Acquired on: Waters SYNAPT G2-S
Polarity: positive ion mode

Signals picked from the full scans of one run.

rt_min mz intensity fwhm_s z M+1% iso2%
5.38 126.972 1.9e3 76 - - -
5.38 407.131 1.4e3 31 - - -
5.38 401.177 1.3e3 33 - - -
5.44 463.156 5.9e4 12 - - -
5.44 151.075 2.1e4 12 - - -
5.44 247.132 8.6e3 16 - - -
5.44 265.143 5.6e3 12 - - -
5.44 225.148 2.5e3 71 - - -
5.44 123.081 1.8e3 28 - - -
5.44 229.122 1.7e3 12 - - -
5.50 141.959 1.3e3 76 - - -
5.58 328.211 4.3e3 33 1 21 -
5.58 409.145 2.1e3 25 1 21 -
5.58 163.075 1.8e3 15 - - -
5.64 371.166 1.1e4 23 - - -
5.64 407.167 4.1e3 16 - - -
5.64 231.137 1.3e3 32 - - -
5.71 286.200 2.9e4 12 1 16 -
5.71 130.050 5.8e3 17 - - -
5.71 308.184 2.5e3 17 - - -
5.71 295.153 1.9e3 28 - - -
5.71 129.067 1.9e3 28 - - -
5.71 497.234 1.3e3 20 - - -
5.77 267.121 1.1e4 25 - - -
5.77 125.096 2.3e3 17 - - -
5.77 249.111 1.9e3 17 - - -
5.77 311.146 1.4e3 17 - - -
5.77 486.231 1.2e3 25 - - -
5.77 191.106 1.2e3 40 - - -
5.85 369.151 9.6e3 15 - - -
5.85 435.197 3.0e3 28 - - -
5.85 411.161 2.1e3 23 1 22 -
5.85 356.241 1.4e3 15 - - -
5.91 298.200 3.7e3 12 - - -
5.91 172.976 1.8e3 35 - - -
5.91 455.186 1.5e3 20 - - -
5.91 232.995 1.4e3 20 - - -
5.97 293.135 2.0e3 17 - - -
6.11 149.076 3.1e3 12 - - -
6.11 291.079 2.4e3 17 - - -
6.11 413.124 1.7e3 37 - - -
6.19 312.092 3.2e5 29 - - -
6.19 301.100 6.4e4 13 - - -
6.19 241.047 1.4e4 20 - - -
6.19 314.097 6.0e3 24 - - -
6.19 151.052 4.1e3 24 - - -
6.25 457.021 7.7e3 15 - - -
6.25 297.048 4.1e3 12 - - -
6.25 271.097 2.3e3 12 - - -
6.25 223.080 2.3e3 15 - - -
6.25 205.077 1.6e3 15 - - -
6.25 221.065 1.5e3 15 - - -
6.25 415.026 1.5e3 15 - - -
6.25 373.034 1.4e3 15 - - -
6.25 125.937 1.4e3 24 - - -
6.25 399.039 1.4e3 15 - - -
6.25 107.043 1.3e3 24 - - -
6.25 239.068 1.2e3 15 - - -
6.33 310.078 1.8e6 15 1 16 -
6.33 288.044 4.3e4 15 - - -
6.33 251.028 3.5e4 15 - - -
6.33 364.975 2.9e4 15 - - -
6.33 358.116 2.1e4 15 1 19 -
6.33 121.053 9.5e3 15 - - -
6.33 149.037 8.8e3 15 - - -
6.33 490.068 8.5e3 15 - - -
6.33 165.026 5.5e3 15 - - -
6.33 198.942 4.8e3 15 - - -
6.33 310.957 4.6e3 15 1 29 -
6.33 410.998 3.7e3 20 - - -
6.33 225.059 2.9e3 24 - - -
6.33 144.045 2.6e3 32 - - -
6.33 133.048 2.5e3 24 - - -
6.33 129.999 2.3e3 17 - - -
6.33 255.109 2.2e3 15 - - -
6.33 232.904 2.0e3 20 - - -
6.33 279.047 1.6e3 20 - - -
6.33 131.034 1.5e3 24 - - -
6.33 281.060 1.5e3 15 - - -
6.33 118.019 1.5e3 24 - - -
6.33 105.029 1.3e3 24 - - -
6.33 263.058 1.2e3 15 - - -
6.39 275.021 6.7e3 17 - - -
6.39 289.104 5.1e3 34 - - -
6.39 413.013 4.5e3 12 - - -
6.39 412.121 3.9e3 24 - - -
6.39 235.038 2.7e3 20 - - -
6.39 401.054 2.7e3 20 - - -
6.39 123.069 2.5e3 24 - - -
6.39 172.908 2.1e3 24 - - -
6.39 204.006 1.8e3 20 - - -
6.39 388.964 1.4e3 24 - - -
6.39 249.085 1.4e3 17 - - -
6.39 161.069 1.3e3 24 - - -
6.39 233.025 1.3e3 24 - - -
6.39 193.045 1.2e3 15 - - -
6.45 373.126 5.3e3 15 - - -
6.45 277.033 4.4e3 15 - - -
6.45 354.086 4.2e3 24 - - -
6.45 293.019 4.1e3 15 - - -
6.45 147.023 3.4e3 20 - - -
6.45 119.039 2.7e3 24 - - -
6.45 135.027 2.0e3 15 - - -
6.45 235.076 1.9e3 24 - - -
6.45 147.059 1.5e3 24 - - -
6.45 118.040 1.4e3 24 - - -
6.45 145.044 1.2e3 24 - - -
6.45 451.013 1.2e3 24 - - -
6.45 217.073 1.1e3 20 - - -
6.53 435.029 2.6e3 12 - - -
6.53 437.005 2.2e3 12 - - -
6.53 201.085 2.1e3 12 - - -
6.53 114.022 1.2e3 24 - - -
6.53 191.031 1.1e3 24 - - -
6.59 153.068 5.8e3 25 - - -
6.67 302.233 3.2e3 17 - - -
6.73 355.263 1.1e4 15 1 29 -
6.73 213.146 1.1e4 12 - - -
6.73 373.273 9.1e3 12 1 23 -
6.73 299.198 7.2e3 12 - - -
6.73 312.216 6.9e3 12 1 16 -
6.73 451.193 4.3e3 20 - - -
6.73 453.208 3.8e3 12 - - -
6.73 295.151 3.6e3 15 - - -
6.73 189.164 2.7e3 12 - - -
6.73 207.175 2.3e3 12 - - -
6.73 144.102 1.8e3 52 - - -
6.73 191.107 1.6e3 20 - - -
6.73 310.200 1.4e3 15 - - -
6.73 481.203 1.4e3 20 - - -
6.73 401.215 1.3e3 15 - - -
6.73 483.219 1.3e3 20 - - -
6.73 335.222 1.2e3 12 - - -
6.73 130.050 1.2e3 24 - - -
6.73 133.102 1.2e3 29 - - -
6.73 135.117 1.1e3 37 - - -
6.73 147.078 1.1e3 15 - - -
6.81 317.251 7.7e3 17 - - -
6.81 357.278 5.2e3 15 - - -
6.81 355.173 3.9e3 15 - - -
6.81 253.141 2.7e3 15 - - -
6.81 391.135 2.6e3 24 - - -
6.81 377.154 2.5e3 29 - - -
6.81 412.284 2.4e3 25 - - -
6.81 300.159 2.3e3 20 - - -
6.81 435.199 1.6e3 20 - - -
6.87 358.258 2.1e4 12 - - -
6.87 485.234 1.5e4 17 - - -
6.87 386.290 4.5e3 20 - - -
6.87 439.193 4.5e3 20 - - -
6.87 591.312 3.0e3 17 - - -
6.87 237.148 2.4e3 17 - - -
6.87 369.151 2.0e3 17 - - -
6.87 309.205 1.8e3 17 - - -
6.87 165.091 1.6e3 17 - - -
6.87 413.265 1.4e3 32 - - -
6.87 227.126 1.3e3 28 - - -
6.87 377.229 1.2e3 37 - - -
6.87 144.993 1.2e3 20 - - -
6.87 393.224 1.1e3 24 - - -
6.93 261.110 5.5e3 20 - - -
6.93 455.223 1.7e3 15 - - -
6.93 161.133 1.5e3 24 - - -
7.01 328.248 2.1e5 17 1 18 -
7.01 255.210 4.0e4 13 - - -
7.01 489.245 2.4e4 13 - - -
7.01 209.117 1.7e4 17 - - -
7.01 441.208 8.5e3 20 - - -
7.01 437.213 6.5e3 17 1 31 -
7.01 251.127 5.3e3 17 - - -
7.01 341.248 4.0e3 20 - - -
7.01 215.179 3.1e3 17 - - -
7.01 589.297 2.8e3 12 - - -
7.01 413.178 2.6e3 20 - - -
7.01 199.148 2.4e3 24 - - -
7.01 172.976 2.2e3 32 - - -
7.01 145.102 1.9e3 17 - - -
7.01 203.179 1.9e3 25 - - -
7.01 173.133 1.7e3 17 - - -
7.01 159.117 1.6e3 29 - - -
7.01 265.178 1.3e3 25 - - -
7.01 232.996 1.2e3 32 - - -
7.01 147.117 1.2e3 32 - - -
7.01 213.163 1.1e3 29 - - -
7.06 340.248 6.0e3 20 - - -
7.06 384.274 4.2e3 28 - - -
7.06 511.249 2.1e3 20 - - -
7.06 631.342 2.0e3 17 - - -
7.06 125.986 1.3e3 65 - - -
7.14 414.299 4.0e4 21 - - -
7.14 339.268 2.0e3 25 - - -
7.14 163.148 1.4e3 17 - - -
7.20 555.308 5.6e4 20 - - -
7.20 319.226 5.5e3 16 - - -
7.20 443.223 3.3e3 16 - - -
7.20 301.215 2.3e3 16 - - -
7.20 517.239 1.7e3 23 - - -
7.20 535.247 1.1e3 28 - - -
7.28 342.263 1.9e4 15 1 24 -
7.28 357.278 5.5e3 20 - - -
7.34 288.289 6.1e3 12 - - -
7.34 271.187 4.4e3 12 - - -
7.40 465.206 2.2e3 12 - - -
7.40 249.185 1.3e3 20 - - -
7.61 209.117 6.8e4 21 - - -
7.61 493.277 1.2e3 16 - - -
7.75 350.253 1.3e3 28 1 37 -
7.75 117.960 1.1e3 123 - - -
7.94 285.203 7.1e3 13 - - -
7.99 100.957 2.9e3 139 1 12 -
7.99 115.964 2.6e3 131 - - -
8.07 337.104 2.6e3 13 - - -
8.07 307.188 1.1e3 16 - - -
8.13 359.239 1.1e4 11 - - -
8.21 241.177 2.9e3 23 - - -
8.26 332.331 1.9e4 16 - - -
8.26 139.988 5.5e3 132 - - -
8.26 141.984 2.3e3 132 - - -
8.26 124.965 1.5e3 103 - - -
8.26 279.093 1.2e3 167 - - -
8.46 235.169 3.2e3 16 - - -
8.46 133.064 1.2e3 144 - - -
8.53 100.510 1.1e3 87 - - -
8.59 365.135 2.1e4 16 1 19 -
8.67 313.234 6.5e3 20 - - -
8.67 269.208 3.2e3 23 - - -
8.67 445.313 1.7e3 24 - - -
8.78 301.140 5.5e3 15 - - -
9.00 683.431 4.2e3 21 - - -
9.00 228.232 2.0e3 16 - - -
9.00 283.223 1.5e3 24 - - -
9.05 595.379 2.2e3 13 - - -
9.05 313.214 1.8e3 16 - - -
9.25 228.232 1.4e3 20 - - -
9.32 429.317 9.1e4 16 - - -
9.32 385.291 8.5e4 16 1 21 -
9.32 341.266 7.3e4 16 1 16 -
9.32 473.343 4.1e4 16 - - -
9.32 297.240 1.5e4 12 1 16 -
9.32 357.240 5.8e3 28 - - -
9.32 517.370 5.4e3 24 - - -
9.52 311.255 9.2e3 16 1 18 -
9.52 355.281 6.0e3 16 1 23 -
9.52 399.307 2.7e3 24 1 18 -
9.52 170.096 2.4e3 271 - - -
9.52 443.333 1.3e3 28 1 20 -
9.65 217.104 2.0e3 287 - - -
9.65 282.279 1.9e3 16 - - -
9.85 550.626 9.2e3 16 - - -
9.92 369.297 1.7e4 16 - - -
9.92 413.323 1.2e4 20 - - -
9.92 457.348 7.7e3 21 - - -
9.92 385.271 1.9e3 23 - - -
9.92 501.376 1.7e3 16 - - -
10.58 429.239 4.5e3 24 - - -
10.58 413.265 3.7e3 20 - - -
10.77 156.077 1.1e3 240 - - -
10.99 173.078 1.8e3 268 - - -
11.45 312.083 3.3e3 284 - - -
11.45 313.077 1.2e3 179 - - -
11.61 685.200 1.2e3 21 - - -
11.67 684.200 2.2e3 18 1 23 50
11.67 705.129 1.2e3 18 - - -
11.73 610.182 5.3e3 15 1 55 25
11.73 631.111 1.7e3 12 - - -
11.73 209.153 1.4e3 248 - - -
12.07 226.152 1.2e3 240 1 18 -
12.18 235.169 1.3e3 152 - - -
12.29 229.141 1.7e4 287 - - -
12.29 685.434 3.4e3 15 - - -
12.29 701.408 2.7e3 15 - - -
12.34 225.148 6.7e3 295 - - -
12.68 311.080 1.9e4 292 - - -
13.05 124.087 3.1e3 263 - - -
13.18 102.128 1.2e3 20 - - -
13.24 230.144 2.8e3 225 - - -
13.24 226.951 2.8e3 28 - - -
13.24 128.144 1.5e3 16 - - -
13.24 446.885 1.5e3 16 - - -
13.24 194.118 1.5e3 21 - - -
13.24 394.874 1.2e3 13 - - -
13.24 105.954 1.1e3 28 - - -
13.32 103.956 3.2e3 25 - - -
13.32 158.964 1.9e3 28 - - -
13.32 144.982 1.8e3 25 - - -
13.38 214.918 3.6e4 20 - - -
13.38 125.987 1.5e4 12 - - -
13.38 144.992 3.3e3 12 - - -
13.38 140.985 1.2e3 28 - - -
13.46 108.962 2.2e3 16 - - -
13.46 122.964 1.8e3 16 - - -
13.46 109.970 1.7e3 16 - - -
13.46 133.063 1.2e3 20 - - -
13.51 133.929 5.4e3 12 - - -
13.51 184.885 1.1e3 20 - - -
13.65 113.964 1.9e4 31 - - -
13.65 111.969 1.2e3 39 - - -
13.71 137.988 1.8e4 36 1 8 -
13.71 141.959 6.6e3 39 - - -
13.71 114.971 2.8e3 39 - - -
13.71 131.951 2.7e3 44 - - -
13.71 101.940 1.4e3 44 - - -
13.71 135.992 1.4e3 24 - - -
13.71 275.887 1.2e3 44 - - -
13.78 126.972 6.7e3 39 - - -
13.78 159.957 5.3e3 49 - - -
13.78 142.967 4.7e3 36 - - -
13.78 190.933 4.3e3 44 - - -
13.78 172.977 3.2e3 44 1 21 -
13.78 158.962 2.5e3 44 1 12 -
13.78 117.935 2.4e3 49 - - -
13.78 130.967 2.3e3 44 - - -
13.78 124.956 1.6e3 47 - - -
13.78 247.892 1.3e3 41 - - -
13.84 112.956 2.2e3 44 - - -
13.84 191.941 2.0e3 47 - - -
13.84 262.857 2.0e3 32 - - -
13.84 208.944 1.9e3 44 - - -
13.84 167.917 1.6e3 41 - - -
